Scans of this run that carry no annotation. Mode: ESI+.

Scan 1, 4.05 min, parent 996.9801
(116.0705;1302)
(120.0805;1789)
(184.1080;567)
(201.1227;1193)
(212.1037;3100)
(235.1084;834)
(247.1119;1030)
(309.1591;784)
(316.1499;677)
(332.1256;2927)
(333.1296;550)
(350.1365;9999)
(351.1385;1734)
(394.2479;593)
(422.2405;1337)
(435.2272;4453)
(436.2297;1116)
(447.1908;530)
(463.2201;2602)
(464.2263;550)
(560.2791;573)
(674.3173;1192)
(675.3144;504)
(707.8364;503)
(765.3687;2849)
(765.8731;2464)
(766.3772;1241)
(874.4666;624)
(884.4521;776)
(929.9401;542)
(930.4392;658)
(938.9475;1328)
(939.4474;1448)
(939.9516;834)
(993.4434;799)
(996.9791;6220)

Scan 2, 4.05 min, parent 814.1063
(84.0803;1195)
(110.0708;3479)
(129.1022;2512)
(199.1078;1011)
(227.1031;3672)
(231.1245;9999)
(232.1264;1567)
(248.1502;1088)
(258.1060;1175)
(263.1368;1255)
(266.1605;4870)
(314.1353;1312)
(322.1900;937)
(326.1712;1849)
(341.1498;998)
(341.1833;2209)
(389.2227;980)
(457.2481;924)
(462.2505;889)
(471.2195;905)
(501.7760;3249)
(502.2768;1725)
(513.2859;850)
(518.2628;1590)
(556.8046;1136)
(557.3043;1088)
(590.3028;1052)
(664.3528;1113)
(669.8516;1216)
(670.3517;1063)
(683.3787;957)
(719.3848;1930)
(719.8927;1154)
(760.4180;857)
(791.4507;855)
(814.1065;4843)

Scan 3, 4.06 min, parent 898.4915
(110.0719;729)
(227.1046;658)
(314.1356;550)
(326.1724;551)
(476.7816;754)
(490.7824;1134)
(491.2833;739)
(493.2416;805)
(499.2958;729)
(511.2534;611)
(519.3138;1006)
(554.8106;1833)
(555.3115;1422)
(555.8116;602)
(574.8135;556)
(583.3238;1413)
(583.8221;1077)
(610.3199;762)
(625.8643;737)
(626.3716;568)
(639.8676;1654)
(640.3636;1169)
(640.8651;601)
(674.3752;1372)
(674.8745;1074)
(675.3730;771)
(683.3834;2234)
(683.8836;1699)
(684.3823;630)
(796.9324;533)
(845.9718;839)
(846.4611;807)
(892.4838;668)
(892.8176;863)
(896.4516;809)
(898.4883;9999)

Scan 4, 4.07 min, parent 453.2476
(70.0650;2001)
(84.0443;2389)
(86.0964;7909)
(87.0552;3838)
(88.0395;2798)
(102.0550;5497)
(112.0872;3012)
(115.0862;1855)
(120.0807;3371)
(139.0498;2131)
(157.0608;6313)
(166.0865;2438)
(171.0766;3589)
(175.1189;5937)
(181.0612;4047)
(185.0554;1900)
(185.1035;1869)
(199.0721;5346)
(200.1399;8202)
(209.0560;2697)
(216.0980;6513)
(226.0830;4367)
(227.0672;3447)
(228.1344;3093)
(244.0934;5029)
(253.1672;5952)
(254.0779;2442)
(288.2047;6357)
(305.1627;6899)
(322.1886;9999)
(323.1925;2303)
(339.1661;2010)
(367.1624;2378)
(401.2887;2658)
(435.2730;9867)
(436.2759;2568)

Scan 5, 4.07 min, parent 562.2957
(70.0656;909)
(84.0446;483)
(86.0961;798)
(101.0709;1405)
(116.0705;7299)
(117.0740;543)
(119.0491;471)
(120.0805;2320)
(129.1021;538)
(136.0755;9999)
(137.0789;990)
(173.1283;431)
(183.0757;602)
(191.1193;795)
(198.0896;461)
(200.1029;2068)
(201.1223;499)
(219.1127;831)
(233.1293;657)
(263.1401;2481)
(264.1425;2086)
(269.1261;817)
(271.1405;618)
(279.1348;3120)
(280.1359;445)
(287.1347;652)
(311.1395;712)
(311.1708;566)
(328.1642;624)
(329.1805;438)
(347.1725;2121)
(360.1928;1377)
(361.1963;2477)
(362.1981;596)
(380.1565;459)
(418.2094;962)

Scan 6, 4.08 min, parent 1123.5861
(200.1039;1186)
(300.1904;688)
(328.1625;1280)
(347.1725;2651)
(382.2108;626)
(399.1995;920)
(418.2117;1932)
(499.2907;771)
(500.2897;830)
(529.2777;648)
(546.2682;2392)
(547.2781;953)
(600.3186;1163)
(610.3215;664)
(615.2891;789)
(627.3496;673)
(633.3007;1833)
(646.3557;708)
(698.3879;653)
(717.3990;1041)
(718.3958;1177)
(728.3797;1621)
(729.3683;1083)
(746.3874;3628)
(747.3889;1015)
(827.4459;1339)
(828.4362;1948)
(845.4573;9999)
(846.4606;4047)
(847.4593;903)
(990.5116;1189)
(991.5026;1241)
(1008.5222;7533)
(1009.5240;4167)
(1010.5281;1540)
(1123.5874;4758)

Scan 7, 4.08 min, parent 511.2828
(70.0653;3725)
(72.0806;2409)
(84.0815;704)
(86.0967;922)
(102.0552;702)
(104.0528;1069)
(110.0712;730)
(115.0864;892)
(120.0807;4648)
(129.1019;3174)
(141.1021;3540)
(146.0609;1669)
(158.0970;824)
(159.0912;1695)
(169.0973;3752)
(171.1490;8515)
(172.1542;1091)
(175.1189;817)
(183.1497;2107)
(188.0709;9999)
(189.0747;1005)
(199.1084;3449)
(199.1447;4777)
(205.0981;1828)
(217.1338;6181)
(218.1368;701)
(226.1560;1041)
(227.1034;5234)
(231.1247;1149)
(244.0949;709)
(245.1293;1800)
(268.1743;1069)
(287.1503;964)
(326.1746;1352)
(475.2510;790)
(509.7698;2595)

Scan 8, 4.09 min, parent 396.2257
(70.0656;1772)
(84.0445;8730)
(86.0965;7880)
(102.0548;4050)
(112.0869;2978)
(115.0869;1720)
(120.0807;4399)
(129.0659;1008)
(139.0501;2357)
(141.1024;998)
(155.1183;3322)
(157.0612;1520)
(158.0929;1417)
(166.0865;2170)
(175.1192;6957)
(181.0615;5756)
(183.1132;5522)
(185.1040;2252)
(199.0712;2929)
(199.1806;2068)
(200.1398;3203)
(209.0560;2373)
(226.0829;3000)
(253.1668;4873)
(262.1573;1273)
(263.1409;2025)
(270.1931;1043)
(271.1780;1207)
(288.2039;6928)
(289.2059;1230)
(294.1459;5566)
(296.1985;939)
(305.1620;7236)
(306.1654;1211)
(322.1885;9999)
(323.1912;1820)

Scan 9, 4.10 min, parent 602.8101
(70.0654;2403)
(84.0802;837)
(86.0964;804)
(104.0528;2946)
(115.0869;863)
(116.0704;9638)
(120.0810;1874)
(129.1021;2441)
(136.0757;1656)
(169.1338;2326)
(181.0976;1112)
(197.1284;1448)
(199.1082;882)
(201.1054;1676)
(209.0929;791)
(217.1340;3833)
(226.1556;6723)
(227.1030;9999)
(227.1662;765)
(228.1066;1182)
(229.1028;1741)
(245.1291;2394)
(261.1240;973)
(326.1717;2180)
(358.1588;668)
(371.2086;1009)
(373.2247;760)
(376.1707;2944)
(377.1733;742)
(389.2198;1881)
(417.2209;948)
(441.2362;927)
(489.2380;650)
(536.2894;900)
(537.2886;627)
(585.3436;735)

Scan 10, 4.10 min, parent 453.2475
(70.0651;2741)
(86.0970;9999)
(87.0541;2036)
(88.0386;3132)
(102.0530;2334)
(110.0715;2824)
(112.0879;3022)
(120.0807;3015)
(129.1015;2030)
(155.1191;2088)
(157.0607;3254)
(166.0852;2363)
(171.0749;2485)
(175.1185;4462)
(181.0627;3535)
(183.1146;2649)
(199.0719;4982)
(199.1806;9901)
(200.1407;5659)
(209.0553;2981)
(216.0986;6406)
(226.0831;4106)
(227.0668;2590)
(227.1743;5488)
(228.1346;4860)
(229.1550;2007)
(231.1246;2778)
(236.0686;2153)
(244.0948;3139)
(253.1637;5248)
(288.2028;5048)
(305.1623;6825)
(306.1643;2654)
(322.1877;6977)
(435.2703;6640)
(436.2772;2420)

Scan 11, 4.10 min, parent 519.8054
(70.0654;2871)
(72.0808;2257)
(84.0807;1559)
(86.0960;5463)
(110.0702;1494)
(112.0859;896)
(115.0871;924)
(116.0709;5698)
(120.0809;815)
(127.0861;2397)
(129.1021;2663)
(136.0760;3574)
(155.0818;5258)
(159.0921;1113)
(169.1332;2215)
(185.1651;9999)
(186.1682;1085)
(197.1017;823)
(213.1600;2802)
(217.1352;1332)
(226.1555;3542)
(231.1233;1180)
(233.1279;2416)
(235.1438;995)
(239.1508;1503)
(245.1292;848)
(254.1511;1398)
(261.1262;1711)
(263.1388;1865)
(302.1513;1210)
(336.2071;1077)
(382.2547;1191)
(393.2253;918)
(410.2520;1936)
(422.2509;953)
(467.2736;804)

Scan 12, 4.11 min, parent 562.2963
(70.0649;2021)
(86.0967;3703)
(101.0715;1158)
(102.0556;1299)
(116.0706;6401)
(120.0806;2180)
(129.1019;2376)
(136.0752;9999)
(166.0871;1233)
(173.1287;2284)
(183.1128;1311)
(191.1187;1042)
(199.1080;3239)
(200.1033;1327)
(201.1232;1838)
(216.1000;1424)
(226.1562;1042)
(227.1027;8022)
(228.1071;1015)
(228.1318;991)
(229.1172;1518)
(244.0961;1673)
(263.1390;7904)
(264.1439;6860)
(265.1446;1158)
(279.1335;2440)
(294.1461;1970)
(311.1737;1138)
(314.1361;1243)
(326.1734;5483)
(347.1716;1673)
(360.1939;4753)
(361.1950;7787)
(362.2009;1700)
(413.2095;988)
(439.2533;1338)

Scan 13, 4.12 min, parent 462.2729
(70.0653;4519)
(72.0816;527)
(86.0966;3537)
(112.0866;1421)
(115.0863;1048)
(136.0756;9999)
(137.0793;1164)
(157.1084;722)
(183.1488;745)
(233.1289;7143)
(234.1328;936)
(235.1448;4392)
(236.1463;735)
(239.1503;3603)
(240.1543;496)
(256.1792;678)
(261.1243;3750)
(262.1270;574)
(263.1394;2052)
(274.1875;500)
(275.1511;1604)
(295.1659;1267)
(321.1577;1352)
(338.1847;516)
(349.1883;801)
(360.1939;630)
(391.2485;608)
(402.2149;1948)
(405.7297;2851)
(406.2321;1730)
(419.2410;1813)
(420.2370;629)
(434.2423;2191)
(435.2440;635)
(437.2539;2148)
(451.2689;1538)

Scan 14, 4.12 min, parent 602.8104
(70.0650;1249)
(84.0807;435)
(86.0964;1511)
(104.0527;675)
(110.0702;442)
(116.0704;4399)
(120.0802;861)
(129.1021;1814)
(131.1183;1036)
(136.0756;2820)
(169.1342;1103)
(181.0979;669)
(197.1280;890)
(199.1087;859)
(199.1810;4135)
(200.1840;587)
(217.1341;1115)
(226.1556;3017)
(227.1033;4184)
(227.1758;9999)
(228.1068;446)
(228.1789;1064)
(229.1023;489)
(235.1444;1318)
(242.1512;641)
(245.1279;749)
(263.1403;1103)
(279.1344;3745)
(280.1377;586)
(326.1730;740)
(326.2447;3398)
(327.2478;741)
(340.1893;633)
(376.1713;643)
(389.2202;767)
(461.3176;516)

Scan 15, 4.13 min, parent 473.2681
(70.0649;5273)
(72.0804;1517)
(112.0868;856)
(115.0875;732)
(120.0806;4226)
(127.0858;2778)
(129.1025;1112)
(132.0801;837)
(141.1023;1970)
(155.0818;3286)
(157.1083;848)
(169.0980;1963)
(169.1339;1099)
(171.1496;4089)
(183.1481;1197)
(199.1065;2187)
(199.1434;1976)
(217.1344;4150)
(226.1556;1248)
(227.1032;3144)
(229.1540;9999)
(230.1569;1838)
(245.1294;1134)
(268.1787;903)
(287.1515;964)
(326.1726;943)
(342.2038;1313)
(342.7066;1012)
(382.2559;754)
(393.2275;801)
(410.2533;2737)
(415.2400;762)
(439.2800;1240)
(452.7498;1000)
(453.2541;913)
(467.2756;1588)

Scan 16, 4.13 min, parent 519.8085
(70.0648;6772)
(72.0802;3408)
(84.0802;3986)
(86.0964;9999)
(110.0703;3254)
(112.0860;1795)
(115.0870;1704)
(116.0712;9765)
(120.0806;1950)
(127.0869;5092)
(129.1021;6552)
(136.0757;4277)
(155.0832;7538)
(169.1330;3745)
(183.1503;1776)
(185.1654;9154)
(186.1689;1827)
(197.1051;2048)
(213.1581;2514)
(217.1365;3842)
(226.1551;6142)
(231.1242;2644)
(233.1286;2793)
(239.1519;1763)
(245.1283;1847)
(251.1526;2436)
(254.1501;2203)
(261.1259;3156)
(263.1390;3369)
(266.1609;1925)
(302.1492;2456)
(336.2037;2009)
(342.2030;2015)
(393.2265;2644)
(410.2517;3337)
(413.2342;1763)

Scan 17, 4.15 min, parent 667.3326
(70.0653;1888)
(102.0555;846)
(116.0705;9120)
(120.0807;874)
(129.1022;2436)
(136.0750;1019)
(167.0818;4299)
(169.1344;1341)
(185.0920;6606)
(197.1293;1704)
(217.1336;8837)
(218.1376;962)
(226.1557;7714)
(227.1032;9999)
(227.1593;997)
(228.1046;994)
(233.0956;8110)
(234.0990;923)
(245.1287;4414)
(261.0912;3088)
(326.1725;2617)
(327.1742;1031)
(340.1346;832)
(389.2213;2693)
(390.2249;930)
(441.2361;1893)
(470.2767;1045)
(479.7581;1027)
(480.2586;936)
(489.2364;859)
(536.2886;949)
(537.2899;1448)
(537.7892;1027)
(585.3404;1537)
(633.3401;2186)
(634.3467;936)

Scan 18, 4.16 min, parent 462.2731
(70.0653;5371)
(84.0454;1176)
(86.0970;2619)
(110.0715;1263)
(120.0810;4826)
(129.1025;1492)
(136.0752;4126)
(148.0604;1008)
(167.1174;995)
(169.1343;3149)
(181.0975;2010)
(195.1147;1371)
(197.1286;2763)
(209.0936;1324)
(217.1352;4948)
(218.1403;1191)
(226.1542;1446)
(227.1035;939)
(231.1248;1606)
(233.1289;3115)
(234.1308;898)
(235.1461;1888)
(239.1504;1614)
(245.1181;9999)
(246.1194;1658)
(261.1224;1483)
(294.1813;968)
(342.1816;4057)
(343.1878;1195)
(358.2119;2043)
(405.7283;1467)
(427.2724;2384)
(434.2393;893)
(441.2509;1589)
(455.2664;3613)
(456.2669;1050)

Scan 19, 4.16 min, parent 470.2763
(70.0651;6386)
(84.0813;1885)
(86.0953;2230)
(110.0702;1545)
(112.0868;1312)
(116.0710;1235)
(120.0813;3337)
(127.0862;1948)
(129.1025;2237)
(136.0773;1291)
(155.0826;4035)
(158.0921;875)
(169.1070;1037)
(169.1327;1743)
(188.0713;1072)
(197.1030;1849)
(201.1212;1044)
(203.1235;1072)
(217.1361;2661)
(226.1563;1913)
(229.1540;9999)
(231.1254;1009)
(245.1299;804)
(254.1523;1291)
(257.1282;1595)
(284.1778;882)
(342.2031;2829)
(356.2007;1016)
(382.2606;945)
(383.6715;1157)
(389.2227;861)
(393.2289;959)
(410.2557;3606)
(414.2341;903)
(439.2771;2541)
(467.2732;1849)

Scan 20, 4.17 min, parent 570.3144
(70.0653;1515)
(84.0807;1682)
(86.0966;3037)
(125.0707;681)
(127.0867;2025)
(129.1023;9999)
(130.0651;832)
(130.1051;738)
(136.0758;2839)
(159.0920;867)
(175.0904;1722)
(216.0989;827)
(226.1553;1772)
(233.1290;4199)
(235.1443;1313)
(239.1509;1316)
(256.1452;1742)
(260.1431;949)
(261.1242;2946)
(263.1395;695)
(284.1402;2422)
(287.1361;677)
(295.1661;642)
(360.1932;651)
(367.1787;771)
(385.1892;1193)
(402.2156;1311)
(405.7310;1433)
(434.2425;939)
(484.2906;820)
(495.2503;752)
(499.2691;868)
(512.2851;1606)
(513.2492;1225)
(516.2961;997)
(550.3386;1664)

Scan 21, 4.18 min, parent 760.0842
(70.0654;609)
(84.0807;1104)
(127.0866;1473)
(129.1021;9999)
(130.1048;759)
(159.0918;1038)
(171.1125;659)
(175.0901;1387)
(183.1495;1104)
(188.0710;1017)
(199.1085;668)
(205.0977;713)
(211.1447;971)
(217.1344;1335)
(226.1559;1512)
(227.1041;2088)
(233.1283;532)
(245.1288;1143)
(256.1451;1282)
(260.1427;1095)
(261.1257;743)
(268.1668;712)
(284.1407;1738)
(344.1836;7323)
(345.1863;1286)
(385.1894;945)
(402.2153;585)
(405.7320;845)
(415.2357;1512)
(512.2859;626)
(513.2491;920)
(588.3054;2607)
(589.3087;925)
(625.3690;797)
(758.4100;630)
(760.0850;2585)

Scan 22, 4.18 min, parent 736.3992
(86.0972;1158)
(110.0706;1240)
(116.0705;7441)
(129.1020;5356)
(136.0755;9999)
(137.0792;959)
(166.0614;2719)
(200.1042;950)
(217.1339;978)
(226.1552;1442)
(234.1231;1615)
(245.1299;990)
(251.1511;4782)
(252.1532;915)
(263.1385;1752)
(269.1250;903)
(279.1348;9906)
(280.1373;2202)
(284.1413;1119)
(316.1682;1463)
(347.6882;948)
(444.2283;2021)
(447.2363;947)
(481.7470;3383)
(482.2502;2230)
(490.7558;2254)
(491.2524;1396)
(515.2633;1198)
(538.2910;1940)
(538.7914;1056)
(547.2944;1087)
(566.3135;1184)
(596.8332;1161)
(597.3323;1017)
(694.3705;1815)
(695.3695;893)

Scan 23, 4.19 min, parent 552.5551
(70.0657;4289)
(84.0803;1520)
(86.0968;2780)
(104.0529;1083)
(115.0872;1255)
(120.0807;1262)
(125.0703;1542)
(129.1023;9999)
(136.0756;3015)
(158.0994;1628)
(159.0930;1348)
(167.0813;1963)
(169.1331;2176)
(197.1291;1186)
(203.1218;2602)
(212.1039;2678)
(226.1565;2795)
(231.1238;1224)
(233.1295;4108)
(235.1432;1546)
(244.0942;2944)
(256.1433;2273)
(261.1250;2780)
(263.1389;3032)
(266.1611;1154)
(284.1418;2854)
(305.1628;1433)
(322.1902;1598)
(385.1886;1200)
(405.7323;1318)
(435.2726;1399)
(501.7746;5380)
(502.2757;2737)
(512.2872;1169)
(513.2524;1279)
(550.3403;1457)

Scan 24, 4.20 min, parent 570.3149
(70.0655;1854)
(84.0811;1722)
(86.0965;2856)
(125.0711;702)
(127.0867;1506)
(129.1023;9999)
(130.0653;842)
(130.1052;771)
(136.0757;2451)
(159.0916;754)
(171.1503;716)
(175.0903;1590)
(216.0990;825)
(226.1558;2218)
(227.1034;720)
(233.1296;3586)
(235.1460;1113)
(239.1512;1149)
(256.1451;1550)
(260.1436;888)
(261.1253;2363)
(263.1396;597)
(284.1404;2241)
(295.1668;627)
(367.1789;611)
(385.1922;1111)
(402.2164;1163)
(405.7312;1175)
(434.2426;824)
(484.2904;745)
(495.2529;603)
(499.2711;709)
(512.2859;1302)
(513.2496;1029)
(516.2961;783)
(550.3376;1313)

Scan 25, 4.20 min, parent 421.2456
(70.0652;2939)
(72.0803;571)
(74.0606;828)
(84.0810;806)
(86.0965;1715)
(110.0709;4555)
(116.0705;9999)
(129.0656;1474)
(129.1020;2820)
(145.0970;594)
(152.1436;1164)
(171.0770;3652)
(173.0558;570)
(176.1187;1959)
(183.1492;1814)
(187.1076;2558)
(189.0875;3618)
(197.1654;857)
(207.1560;579)
(211.1445;570)
(215.1042;588)
(217.0824;5776)
(221.1388;757)
(223.1567;1518)
(224.1745;722)
(233.1406;539)
(234.1243;641)
(240.1351;1861)
(251.1516;2571)
(252.1520;565)
(258.1454;680)
(316.1520;1088)
(350.1851;641)
(351.2517;749)
(364.2379;612)
(371.2296;619)

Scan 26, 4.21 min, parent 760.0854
(70.0653;1110)
(84.0811;1465)
(86.0965;923)
(125.0712;622)
(127.0873;1208)
(129.1022;9999)
(130.1042;568)
(159.0935;1069)
(171.1124;601)
(175.0901;1240)
(183.1498;729)
(199.1084;799)
(211.1430;646)
(217.1338;1625)
(226.1552;2047)
(227.1041;2018)
(229.1198;673)
(245.1303;1440)
(256.1446;1518)
(260.1429;792)
(261.1227;680)
(268.1678;827)
(284.1424;1277)
(287.1360;762)
(344.1830;5903)
(345.1858;1230)
(385.1876;1019)
(405.7307;908)
(415.2346;1048)
(484.2905;561)
(499.2690;557)
(512.2817;558)
(513.2515;853)
(588.3089;2120)
(625.3671;578)
(760.0817;1848)

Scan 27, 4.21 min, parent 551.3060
(70.0653;5273)
(84.0807;1201)
(86.0964;2888)
(102.0546;1240)
(104.0536;1782)
(110.0707;1910)
(115.0865;1732)
(120.0805;1310)
(129.1023;9999)
(136.0763;4055)
(158.0964;3881)
(166.0872;1038)
(169.1339;3735)
(186.0872;1517)
(200.1397;879)
(203.1215;4533)
(212.1029;1116)
(216.0997;1246)
(217.1339;2055)
(226.1561;5248)
(231.1243;2245)
(233.1285;1915)
(244.0964;922)
(245.1305;1319)
(254.1494;884)
(256.1453;1059)
(261.1250;1797)
(263.1398;6030)
(264.1409;887)
(266.1642;1738)
(284.1410;1031)
(322.1888;1038)
(435.2722;975)
(501.7724;1893)
(502.2735;1510)
(548.3557;911)

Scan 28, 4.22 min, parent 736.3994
(70.0660;1805)
(86.0980;1853)
(110.0704;1368)
(116.0713;5322)
(129.1027;9999)
(136.0758;6342)
(159.0903;1905)
(166.0613;2442)
(200.1032;1822)
(203.1251;2282)
(216.0977;1380)
(217.1361;2070)
(226.1554;3398)
(227.1037;1752)
(245.1299;1251)
(251.1511;3332)
(260.1429;1474)
(263.1118;1380)
(263.1418;6069)
(279.1353;8451)
(280.1436;1828)
(326.1727;1474)
(348.1945;1374)
(405.7310;1557)
(406.2304;1368)
(444.2354;1557)
(481.7485;4689)
(482.2462;3073)
(490.7524;1280)
(501.7698;2342)
(502.2737;1610)
(515.2617;1716)
(596.8293;1439)
(597.3348;1493)
(694.3668;2141)
(712.3449;1457)

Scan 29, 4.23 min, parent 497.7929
(70.0654;4458)
(86.0967;5414)
(112.0872;1389)
(115.0865;901)
(136.0760;9057)
(137.0791;840)
(157.1090;554)
(157.1338;9999)
(158.1366;1048)
(185.1287;953)
(231.1248;587)
(233.1295;9662)
(234.1326;1653)
(235.1452;4182)
(236.1481;543)
(239.1513;3625)
(256.1779;671)
(261.1247;4770)
(262.1284;784)
(263.1402;1661)
(275.1520;1727)
(295.1667;1461)
(321.1584;1322)
(338.1848;505)
(349.1883;663)
(360.1938;632)
(391.2478;536)
(402.2155;1799)
(403.2184;514)
(405.7311;3437)
(406.2332;1849)
(419.2436;1573)
(434.2423;2517)
(435.2461;721)
(437.2536;1843)
(451.2690;1417)

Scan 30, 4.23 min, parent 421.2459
(70.0655;3027)
(72.0812;549)
(74.0601;659)
(84.0806;842)
(86.0963;1742)
(110.0714;3750)
(116.0707;9999)
(129.0660;1268)
(129.1020;2812)
(145.0619;513)
(145.0964;833)
(152.1437;987)
(153.0660;543)
(171.0768;3120)
(176.1186;1597)
(178.1340;735)
(183.1501;1363)
(187.1080;2346)
(189.0872;2888)
(197.1655;858)
(199.0740;606)
(201.1250;520)
(217.0827;4751)
(218.0860;514)
(221.1407;916)
(223.1557;1282)
(224.1737;638)
(229.1187;506)
(233.1403;500)
(234.1237;494)
(240.1359;1952)
(251.1516;2079)
(258.1459;609)
(316.1518;958)
(350.1861;619)
(353.2192;651)

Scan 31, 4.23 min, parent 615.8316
(70.0654;2546)
(86.0967;1806)
(102.0550;1322)
(110.0714;1273)
(129.1030;1225)
(156.1023;1029)
(159.0918;2093)
(167.0821;1647)
(183.1139;3447)
(184.1100;1172)
(200.1407;943)
(201.1239;9999)
(202.1270;1149)
(212.1037;3603)
(216.0998;878)
(227.1033;1004)
(229.1184;1197)
(231.1249;3308)
(233.1287;1366)
(244.0939;2068)
(261.1251;1190)
(266.1622;1328)
(305.1620;985)
(322.1893;2534)
(341.1483;1566)
(358.1385;1421)
(405.7314;1294)
(435.2740;2597)
(436.2769;888)
(438.1656;929)
(455.1924;1032)
(493.2621;1121)
(501.7749;8525)
(502.2762;4799)
(502.7769;1490)
(548.3578;1710)

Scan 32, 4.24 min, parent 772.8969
(70.0652;594)
(115.0868;673)
(183.1502;445)
(198.1245;1248)
(212.1049;612)
(226.1192;5873)
(227.1211;633)
(243.1105;1134)
(244.0946;1002)
(261.1219;1420)
(281.1257;809)
(299.1364;695)
(341.1482;2312)
(342.1502;426)
(358.1742;9999)
(359.1776;1937)
(403.1997;400)
(613.3370;635)
(748.4080;710)
(769.3914;459)

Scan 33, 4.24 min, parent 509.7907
(70.0652;1479)
(86.0967;9999)
(87.0550;1189)
(110.0708;1158)
(120.0813;1621)
(129.1024;1377)
(141.1026;1814)
(155.1182;1272)
(175.1195;2207)
(181.0606;1147)
(183.1132;8398)
(184.1167;1276)
(199.0713;1764)
(199.1816;1466)
(200.1404;5161)
(211.1079;3664)
(216.0978;3156)
(226.0833;3806)
(227.0683;1194)
(228.1355;6137)
(229.1385;1158)
(244.0938;7275)
(253.1675;3515)
(288.2048;2230)
(305.1630;4636)
(322.1892;4665)
(323.1929;1145)
(339.1680;1196)
(340.1485;1426)
(341.1112;1546)
(357.1782;1577)
(358.1375;2430)
(401.2893;1555)
(409.1731;1354)
(435.2740;5043)
(436.2738;1262)

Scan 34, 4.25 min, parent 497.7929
(70.0655;4921)
(86.0966;6367)
(110.0717;1467)
(112.0866;1354)
(115.0871;1048)
(129.1029;739)
(136.0761;8529)
(137.0790;742)
(157.1080;737)
(157.1338;9999)
(158.1375;1141)
(185.1283;1000)
(231.1249;2241)
(233.1293;9335)
(234.1321;1750)
(235.1452;3845)
(236.1465;588)
(239.1510;3488)
(256.1775;641)
(261.1244;5073)
(262.1299;603)
(263.1401;1855)
(266.1620;752)
(275.1519;1629)
(295.1667;1583)
(321.1575;1432)
(349.1892;648)
(360.1943;724)
(391.2454;590)
(402.2172;1950)
(405.7306;3388)
(406.2329;1606)
(419.2430;1645)
(434.2436;2394)
(437.2530;1655)
(451.2692;1368)

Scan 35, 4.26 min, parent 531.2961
(70.0655;2013)
(72.0808;679)
(120.0809;3022)
(141.1026;770)
(143.1185;2345)
(158.0931;739)
(169.0980;920)
(171.1138;947)
(175.1193;2372)
(190.0981;568)
(199.1087;2157)
(217.1345;9999)
(218.1378;1786)
(219.1484;600)
(227.1039;5307)
(228.1073;779)
(229.1191;406)
(245.1295;3071)
(305.1633;1743)
(322.1889;750)
(324.1807;2693)
(324.6830;911)
(326.1725;2342)
(374.1729;571)
(397.7153;482)
(421.2589;1905)
(422.2646;510)
(445.2472;406)
(446.2448;569)

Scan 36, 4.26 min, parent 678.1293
(70.0656;3789)
(86.0965;7431)
(110.0721;3918)
(199.1085;3713)
(227.1036;9228)
(228.1359;4616)
(244.0941;6454)
(322.1897;6742)
(326.1724;4843)
(358.1369;2881)
(435.2740;7377)
(449.9228;3684)
(450.2533;3210)
(455.9247;2961)
(476.7852;4004)
(477.2878;3349)
(490.7862;6015)
(491.2860;3484)
(499.2986;3337)
(519.3178;7553)
(531.2899;3488)
(531.6248;3618)
(548.3602;4560)
(554.8136;5224)
(555.3146;3559)
(583.3257;5395)
(583.8278;4184)
(625.8663;3659)
(626.3707;3879)
(639.8665;5410)
(640.3656;4502)
(662.4045;9999)
(663.4067;4294)
(674.3783;9096)
(674.8790;9047)
(675.3790;3437)

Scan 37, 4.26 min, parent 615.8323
(70.0655;1988)
(72.0817;1025)
(84.0808;1247)
(86.0965;3205)
(102.0556;1096)
(110.0719;3571)
(129.1024;2700)
(156.1015;1001)
(167.0816;1382)
(183.1138;2717)
(184.1104;1097)
(199.1089;1197)
(200.1399;1390)
(201.1243;7167)
(212.1039;2524)
(216.0989;1074)
(227.1036;2336)
(228.1365;1691)
(231.1245;9999)
(232.1274;1380)
(244.0942;3059)
(253.1678;1255)
(266.1622;3620)
(305.1638;1573)
(322.1895;2571)
(326.1741;1103)
(341.1489;1355)
(358.1392;1597)
(435.2733;3906)
(462.2483;988)
(493.2614;1017)
(501.7752;5903)
(502.2748;3845)
(548.3602;2439)
(556.8062;992)
(590.3085;986)

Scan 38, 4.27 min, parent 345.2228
(70.0656;2313)
(86.0964;1393)
(110.0715;7577)
(116.0706;4919)
(138.0663;1288)
(166.0620;4555)
(178.1349;3330)
(183.1488;647)
(190.1348;441)
(206.1294;529)
(223.1559;5248)
(224.1594;590)
(229.1543;486)
(233.1406;1559)
(234.1255;2912)
(235.1286;657)
(251.1514;9999)
(252.1549;984)
(261.1358;1636)
(279.1461;1092)

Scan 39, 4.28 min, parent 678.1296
(70.0654;3884)
(72.0815;3784)
(86.0963;9355)
(110.0718;6161)
(157.1058;3020)
(185.0931;3117)
(199.1080;4804)
(227.1036;9984)
(228.1350;4504)
(244.0938;7489)
(254.1620;3291)
(305.1632;3488)
(314.1365;3105)
(322.1893;7367)
(326.1724;3706)
(358.1388;4035)
(382.2589;2966)
(435.2741;7265)
(449.9214;2873)
(476.7875;5771)
(490.7833;5410)
(491.2883;3159)
(491.3230;3620)
(519.3193;8144)
(531.2914;4038)
(548.3582;5478)
(554.8142;5322)
(583.3260;6752)
(583.8232;4738)
(626.3682;3879)
(639.8674;5839)
(640.3660;4206)
(662.4026;9999)
(663.4026;4213)
(674.3782;7514)
(674.8785;6713)

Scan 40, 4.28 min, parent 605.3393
(70.0656;586)
(86.0972;666)
(120.0808;421)
(129.0657;1006)
(129.1020;596)
(136.0765;1015)
(171.0769;633)
(172.0728;496)
(188.1029;765)
(199.0722;554)
(216.0988;9999)
(217.1022;1060)
(233.1287;1755)
(235.1448;515)
(239.1501;596)
(242.1149;704)
(261.1244;1872)
(263.1406;443)
(287.1363;8925)
(288.1394;1379)
(355.2004;610)
(360.1949;414)
(372.2268;491)
(405.7330;441)
(434.2464;492)
(499.2706;545)
(516.2980;760)

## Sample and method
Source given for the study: food metagenome
Mass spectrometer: maXis
Study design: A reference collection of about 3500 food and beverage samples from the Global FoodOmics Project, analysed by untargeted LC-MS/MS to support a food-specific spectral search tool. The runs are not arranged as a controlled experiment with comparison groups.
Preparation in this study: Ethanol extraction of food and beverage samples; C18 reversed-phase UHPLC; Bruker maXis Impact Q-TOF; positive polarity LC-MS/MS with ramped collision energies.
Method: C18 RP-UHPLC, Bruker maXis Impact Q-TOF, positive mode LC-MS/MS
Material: food and beverage
Extract: ethanol
Title: Global Foodomics dataset 3500
